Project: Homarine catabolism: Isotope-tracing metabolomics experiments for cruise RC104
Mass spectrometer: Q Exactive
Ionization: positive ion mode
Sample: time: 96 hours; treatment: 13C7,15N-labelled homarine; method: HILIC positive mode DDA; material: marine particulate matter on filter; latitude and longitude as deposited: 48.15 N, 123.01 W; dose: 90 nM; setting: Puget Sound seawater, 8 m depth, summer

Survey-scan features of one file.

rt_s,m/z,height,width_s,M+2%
684,207.0282,1.0e4,9,-
684,369.1265,9.4e3,12,-
685,362.0831,5.1e4,16,-
685,102.0552,3.8e4,23,-
685,270.1082,3.3e4,16,-
685,303.1182,3.3e4,10,-
685,123.0489,3.2e4,25,-
685,91.0524,2.7e4,18,-
685,140.0018,1.9e4,12,-
685,83.0658,1.8e4,18,-
685,527.2102,1.7e4,17,-
685,269.0943,1.6e4,13,-
685,200.0228,1.5e4,16,-
685,266.0356,1.4e4,17,-
685,272.1423,1.4e4,32,-
685,237.0388,1.3e4,13,-
685,251.0340,1.2e4,14,-
685,186.9607,1.1e4,31,-
685,169.9856,1.1e4,12,-
685,74.0930,1.0e4,10,-
685,82.0531,1.0e4,6,-
685,243.0320,9.0e3,13,-
685,140.0105,8.5e3,16,-
686,206.1021,4.9e4,27,-
686,143.0188,4.6e4,13,-
686,131.0814,3.0e4,17,-
686,127.0213,2.3e4,9,-
686,193.0432,2.0e4,16,-
686,108.0116,1.7e4,18,-
686,288.0344,1.7e4,9,-
686,390.0359,1.6e4,14,-
686,257.0400,1.6e4,9,-
686,259.1859,1.5e4,9,-
686,131.0339,1.2e4,9,-
686,167.0126,1.2e4,33,-
686,92.0596,1.2e4,8,-
686,215.0694,9.9e3,12,-
686,177.0507,8.8e3,14,-
687,203.0398,5.7e4,10,-
687,246.0215,4.6e4,10,-
